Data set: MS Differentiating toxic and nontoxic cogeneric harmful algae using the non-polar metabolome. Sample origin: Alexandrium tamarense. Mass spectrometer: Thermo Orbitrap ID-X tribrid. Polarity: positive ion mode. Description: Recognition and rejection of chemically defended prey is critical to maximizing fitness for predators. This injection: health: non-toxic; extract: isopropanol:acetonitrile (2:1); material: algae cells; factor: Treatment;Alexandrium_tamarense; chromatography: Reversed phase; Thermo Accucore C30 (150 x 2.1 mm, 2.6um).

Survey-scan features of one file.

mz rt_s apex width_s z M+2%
987.587 168 4.6e5 2 - -
956.682 168 3.9e5 6 - -
642.494 168 3.8e5 7 - -
805.429 169 8.9e5 5 1 -
979.539 169 4.8e5 5 1 -
809.500 169 4.7e5 5 - -
846.588 169 3.8e5 2 - -
662.500 169 3.8e5 2 - -
367.336 169 3.7e5 2 - -
986.584 169 3.3e5 4 - -
641.461 169 3.1e5 2 - -
950.584 170 2.9e6 3 1 28
416.374 170 2.1e6 3 - -
934.641 170 1.5e6 3 1 17
436.342 170 1.5e6 3 1 -
360.326 170 1.2e6 3 - -
850.583 170 1.1e6 4 1 -
787.554 170 6.7e5 2 - -
902.614 170 5.8e5 9 - -
955.542 170 5.3e5 3 1 -
636.505 170 4.4e5 3 - -
720.520 170 3.9e5 2 - -
946.640 170 1.3e6 3 1 -
1006.698 170 9.1e5 4 1 -
706.525 170 4.5e5 4 - -
734.557 170 3.7e5 3 - -
425.447 170 3.6e5 3 - -
1558.934 171 1.3e6 7 - -
700.536 171 1.3e6 4 1 -
1750.036 171 8.4e5 6 1 -
909.679 171 5.1e5 2 - -
1935.165 172 2.9e6 4 1 90
940.651 172 1.3e6 4 1 -
984.577 172 1.2e6 4 1 -
1005.634 172 9.9e5 4 1 -
904.724 172 9.4e5 4 - -
807.445 172 9.2e5 6 - -
827.542 172 6.4e5 4 1 -
1542.997 172 5.2e5 3 1 -
1046.678 172 4.6e5 4 - -
335.258 172 4.5e5 4 - -
736.515 172 4.3e5 3 - -
792.824 172 4.3e5 4 - -
771.561 172 4.2e5 4 - -
829.566 172 3.5e5 5 - -
769.489 172 2.9e6 4 1 -
856.594 172 2.6e6 5 1 -
871.612 172 1.5e6 3 - -
870.609 172 1.5e6 5 - -
589.425 172 7.1e5 4 1 -
635.467 172 5.6e5 4 1 -
815.532 172 5.4e5 4 - -
800.531 172 4.2e5 5 1 -
574.468 172 4.2e5 3 - -
828.562 172 3.9e5 5 - -
642.436 172 3.8e5 2 - -
780.281 172 3.2e5 4 - -
688.536 173 2.8e6 4 1 -
816.553 173 2.7e6 6 1 -
1047.681 173 5.0e5 5 - -
868.650 173 3.3e5 3 - -
340.357 173 3.2e6 4 1 -
744.541 173 2.9e6 4 1 -
173.448 173 1.2e6 5 - -
984.656 173 1.1e6 4 1 -
751.477 173 5.4e5 5 - -
624.462 173 5.3e5 5 1 -
842.579 173 4.4e5 4 - -
1583.028 173 4.4e5 4 1 -
1851.169 173 4.2e5 5 - -
173.449 174 1.1e6 6 - -
712.515 174 8.9e5 5 - -
905.574 174 7.0e5 3 - -
1060.693 174 5.3e5 4 1 -
766.583 174 5.1e5 4 - -
903.618 174 4.4e5 8 - -
988.599 175 2.6e6 4 1 24
983.574 175 1.5e6 7 - -
812.512 175 1.5e6 6 1 -
1004.631 175 1.4e6 6 - -
908.625 175 1.1e6 3 1 -
851.563 175 8.4e5 5 1 -
888.599 175 7.4e5 6 1 -
802.583 175 5.3e5 5 1 -
1752.043 175 5.3e5 6 1 -
776.589 175 4.6e5 4 - -
808.448 175 4.3e5 3 - -
1002.596 175 4.3e5 5 - -
975.667 175 2.1e6 3 1 -
1000.599 175 1.1e6 3 - -
696.520 175 1.0e6 3 - -
788.567 175 9.5e5 2 - -
830.578 175 8.6e5 5 - -
984.677 175 4.9e5 3 1 -
826.619 175 3.4e5 3 - -
1004.682 175 3.3e5 2 - -
784.573 176 7.2e5 4 1 -
724.551 176 6.8e5 3 1 77
642.473 176 5.6e5 3 1 -
612.483 176 4.5e5 4 - -
492.405 176 3.8e5 8 - -
909.679 176 3.2e5 2 - -
640.515 176 3.1e5 3 - -
772.573 176 2.4e6 3 1 13
436.342 176 1.3e6 6 1 -
958.698 176 1.1e6 7 1 18
780.493 176 8.7e5 6 1 -
806.509 176 5.8e5 4 1 -
875.636 177 1.8e6 3 1 17
842.554 177 5.3e5 3 1 -
832.572 177 1.0e6 4 1 16
506.442 177 7.8e5 3 1 -
413.266 177 4.4e5 5 - -
871.620 178 2.1e6 3 1 20
391.366 178 1.9e6 3 1 -
759.661 178 1.2e6 6 1 -
414.442 178 1.1e6 4 1 -
759.743 178 1.1e6 2 1 -
413.421 178 1.0e6 4 1 -
796.615 178 1.0e6 3 1 -
710.578 178 9.2e5 3 1 -
825.584 178 7.8e5 4 1 -
767.486 178 3.5e5 5 1 -
760.573 178 2.4e6 4 1 16
793.487 178 1.7e6 3 1 13
442.473 178 8.5e5 4 1 -
846.609 178 6.0e5 4 1 -
601.444 178 4.8e5 4 1 -
855.594 178 4.0e5 4 - -
624.520 179 5.4e5 6 1 -
720.541 180 2.2e6 4 1 12
596.489 180 4.0e5 4 - -
1584.031 180 3.4e5 2 - -
885.474 180 3.3e5 7 1 -
732.541 180 2.5e6 3 1 21
1006.698 180 1.5e6 4 1 27
1228.705 180 1.4e6 5 1 32
958.558 180 1.3e6 4 - -
762.531 180 1.3e6 6 1 -
852.599 180 8.0e5 4 1 20
790.562 180 6.2e5 7 1 -
561.451 180 5.4e5 5 1 -
971.672 180 4.3e5 3 1 -
1002.615 181 2.9e6 4 1 20
574.468 181 2.6e6 3 1 -
1611.984 181 2.2e6 3 1 65
633.452 181 1.8e6 3 1 11
706.719 181 1.4e6 4 1 15
1163.881 181 1.2e6 3 1 29
882.609 181 1.2e6 3 1 -
839.542 181 1.0e6 3 - -
838.527 181 9.6e5 3 1 -
850.560 181 9.1e5 5 - -
1651.021 181 7.6e5 3 1 60
896.625 181 7.2e5 4 1 -
331.227 181 5.8e5 3 - -
795.505 181 4.7e5 4 1 -
359.258 181 4.5e5 3 - -
837.531 181 3.6e5 3 - -
577.446 181 3.4e5 4 - -
771.589 181 2.3e6 3 1 10
746.536 181 1.4e6 4 1 -
830.614 181 9.8e5 6 1 -
1751.052 181 6.7e5 3 1 61
870.588 181 6.6e5 3 - -
982.698 181 6.3e5 3 1 -
855.545 181 4.3e5 4 - -
800.604 181 3.1e5 3 - -
752.589 182 1.3e6 4 1 18
829.584 182 8.7e5 3 1 -
959.553 182 4.1e5 3 - -
861.479 182 3.7e5 5 - -
829.486 182 3.5e5 7 1 -
690.531 182 3.4e5 3 - -
824.531 182 2.3e6 3 1 20
736.573 182 2.0e6 4 1 13
796.573 182 1.0e6 4 1 -
324.326 182 9.7e5 4 - -
774.567 182 7.9e5 4 1 -
662.499 182 5.4e5 4 - -
508.556 182 5.3e5 4 1 -
663.502 182 4.4e5 5 - -
961.511 182 4.1e5 6 1 -
842.593 182 3.7e5 3 - -
756.493 183 2.3e6 3 1 13
666.552 183 1.9e6 3 1 -
828.599 183 8.2e5 3 1 -
854.542 183 8.1e5 6 - -
772.552 183 5.5e5 3 1 -
894.173 183 4.5e5 3 - -
859.534 183 4.2e5 5 - -
744.520 183 3.9e5 5 - -
621.473 183 3.4e5 3 - -
656.510 183 3.2e6 6 1 9
684.541 183 3.1e6 4 1 14
726.588 183 2.0e6 6 1 17
740.604 183 1.6e6 5 1 23
978.615 183 1.4e6 3 1 -
830.509 183 1.1e6 3 1 -
879.161 183 4.5e5 3 - -
884.604 183 4.3e5 7 1 -
871.641 183 4.3e5 3 - -
839.600 184 1.5e6 4 1 -
909.679 184 5.2e5 3 - -
793.486 184 1.6e6 4 1 19
661.465 184 1.3e6 3 1 -
674.536 184 3.3e5 10 - -
660.505 185 9.4e5 4 1 -
312.326 185 8.4e5 3 - -
1071.607 185 7.5e5 2 1 -
413.266 185 5.1e5 3 - -
751.491 185 4.8e5 8 - -
737.472 185 3.1e5 3 - -
338.342 186 2.3e6 5 1 -
675.676 186 1.7e6 3 1 -
868.570 186 1.4e6 3 1 -
462.415 186 7.1e5 3 - -
419.316 186 5.3e5 8 - -
651.460 186 4.5e5 6 - -
708.562 186 1.5e6 4 1 -
840.543 187 1.0e6 3 1 -
742.562 187 3.4e5 4 - -
333.242 187 8.8e5 4 - -
898.640 187 5.9e5 4 1 -
646.504 187 4.3e5 9 - -
713.518 187 3.3e5 3 - -
792.898 187 3.2e5 4 - -
1616.014 188 3.0e6 3 1 50
635.467 188 2.0e6 3 1 -
1439.022 188 1.8e6 3 1 60
173.448 188 1.2e6 4 - -
698.499 188 1.1e6 3 - -
884.625 188 9.2e5 4 1 -
740.546 188 9.1e5 5 1 -
925.532 188 8.3e5 3 1 -
841.558 188 8.2e5 4 - -
760.573 188 6.7e5 3 - -
835.476 188 5.2e5 3 - -
627.481 188 4.3e5 3 - -
785.575 188 3.9e5 6 - -
688.494 188 3.9e5 7 - -
1851.170 188 3.4e5 8 - -
670.468 188 2.0e6 4 1 -
887.489 188 5.9e5 3 - -
754.562 188 5.6e5 4 - -
924.656 188 4.2e5 4 - -
860.625 188 3.7e5 3 - -
622.525 189 2.8e6 4 1 -
826.546 189 2.0e6 4 1 19
610.447 189 1.8e6 3 1 -
958.571 189 1.1e6 4 1 -
876.656 189 9.6e5 5 1 -
1579.021 189 5.3e5 3 - -
578.897 189 4.6e5 3 2 -
1028.630 189 4.5e5 3 - -
844.630 189 4.4e5 7 - -
686.557 190 2.5e6 3 1 -
605.420 190 2.3e6 4 1 10
587.410 190 1.5e6 3 1 -
1029.634 190 5.1e5 3 - -
898.544 190 4.7e5 3 1 -
778.584 190 4.2e5 4 - -
1581.032 190 4.1e5 2 - -
464.373 190 3.8e5 4 - -
832.593 191 1.1e6 4 - -
331.227 191 1.0e6 3 1 -
1231.815 191 9.0e5 3 1 46
649.458 191 8.1e5 3 1 -
843.502 191 6.7e5 3 - -
810.540 191 6.2e5 3 1 -
598.446 191 4.6e5 3 - -
763.534 191 3.6e5 3 - -
730.583 191 3.6e5 4 - -
812.604 191 2.5e6 3 1 -
870.588 191 1.7e6 4 1 -
930.645 191 1.5e6 6 1 -
664.536 191 1.4e6 3 1 -
787.464 191 1.3e6 4 1 -
841.579 191 1.0e6 7 - -
643.376 191 6.4e5 3 1 -
1386.921 191 6.1e5 3 1 40
478.389 191 5.7e5 4 - -
798.588 191 4.0e5 7 1 -
941.527 191 3.8e5 3 1 -
809.446 191 3.5e5 4 - -
797.555 191 3.4e5 3 - -
1243.873 191 3.3e5 2 - -
692.525 191 3.1e5 2 - -
830.614 192 1.3e6 14 1 -
436.342 192 6.9e5 6 - -
670.504 192 4.5e5 3 1 -
559.374 192 3.1e5 3 - -
814.583 192 2.7e6 3 1 -
738.515 192 2.2e6 3 1 -
611.467 192 7.4e5 4 - -
642.473 192 5.4e5 12 - -
743.471 192 5.4e5 3 - -
1555.022 192 4.5e5 3 - -
1116.668 193 9.2e5 5 1 -
860.605 193 8.0e5 3 1 -
932.652 193 4.0e5 6 - -
816.543 193 3.4e5 3 - -
728.568 193 7.9e5 4 - -
1645.116 193 6.4e5 3 - -
866.309 194 3.9e5 3 - -
865.321 194 8.6e5 4 - -
218.277 194 3.7e5 3 - -
838.619 195 2.1e6 3 1 -
1766.182 195 1.5e6 3 1 70
879.979 195 7.8e5 3 - -
1331.387 195 7.5e5 2 - -
377.284 195 5.4e5 4 - -
218.276 195 5.1e5 3 - -
578.499 196 3.0e6 3 1 -
788.604 196 2.3e6 3 1 -
173.448 196 1.8e6 4 - -
674.520 197 1.7e6 4 - -
1666.150 197 1.0e6 3 - -
766.504 198 1.2e6 5 - -
778.714 198 1.2e6 4 - -
770.557 198 9.8e5 4 1 -
779.729 198 6.8e5 4 - -
1851.162 198 5.9e5 7 - -
767.490 198 5.7e5 3 - -
620.510 198 5.4e5 4 - -
1425.007 198 2.9e6 4 1 56
465.514 198 1.3e6 6 - -
653.441 198 8.5e5 4 - -
810.529 198 7.6e5 5 - -
617.518 198 4.7e5 4 - -
1566.120 199 2.4e6 4 1 78
173.449 199 2.0e6 6 - -
746.557 199 1.8e6 4 1 -
607.436 199 1.7e6 4 - -
844.630 199 1.4e6 4 - -
388.357 199 1.0e6 4 - -
740.546 199 1.7e6 4 1 -
698.499 199 1.4e6 6 - -
845.633 199 1.3e6 3 - -
612.462 199 6.1e5 3 - -
333.242 199 5.1e5 2 - -
590.429 199 3.9e5 3 - -
855.594 200 1.8e6 4 1 -
616.515 200 1.3e6 4 - -
716.568 200 1.2e6 4 1 -
608.439 200 1.1e6 3 - -
862.542 200 7.5e5 3 1 -
1400.983 200 2.0e6 3 1 43
816.598 200 1.2e6 4 1 -
740.531 201 3.0e6 4 1 14
834.540 201 2.9e6 4 1 -
736.513 201 8.8e5 3 - -
636.462 201 7.7e5 3 1 -
466.518 201 5.7e5 3 - -
886.619 201 4.7e5 4 - -
629.418 202 2.2e6 3 1 -
652.494 202 2.1e6 3 1 -
816.562 202 9.2e5 6 - -
745.487 202 8.2e5 3 1 -
928.599 202 6.4e5 4 - -
478.389 202 4.7e5 4 - -
824.646 202 4.4e5 3 1 -
536.588 202 4.3e5 4 - -
836.604 203 9.7e5 3 1 -
754.619 203 3.4e5 3 1 -
764.797 203 3.1e5 2 - -
811.497 203 2.3e6 4 1 15
954.615 203 6.5e5 3 1 -
833.479 203 5.8e5 5 1 -
1068.668 203 5.6e5 5 1 -
712.573 203 5.6e5 6 - -
604.551 203 5.0e5 4 1 -
562.504 204 9.1e5 4 1 -
539.428 204 5.7e5 3 1 -
1185.923 204 5.6e5 3 1 28
834.573 204 7.6e5 4 1 -
954.703 204 4.8e5 5 1 -
1190.231 204 3.6e5 4 1 41
441.453 205 2.7e6 5 1 6
470.504 205 2.4e6 4 1 9
854.584 205 2.1e6 4 1 -
880.928 205 2.0e6 4 1 16
1212.213 205 1.9e6 3 1 32
787.693 205 1.3e6 7 1 13
455.468 205 6.2e5 4 - -
734.750 205 4.9e5 5 1 -
894.944 205 4.8e5 3 1 -
684.541 205 4.4e5 7 - -
512.551 205 6.7e5 4 1 -
485.516 205 5.2e5 4 1 -
859.539 205 4.1e5 4 1 -
456.472 205 3.4e5 3 - -
748.572 206 1.6e6 6 1 13
616.461 206 4.5e5 4 1 -
977.840 206 3.5e5 3 1 -
758.557 207 5.6e5 5 1 -
576.483 207 3.6e5 4 - -
835.641 207 3.2e5 4 1 -
394.404 207 3.1e5 3 - -
832.557 207 1.6e6 5 1 -
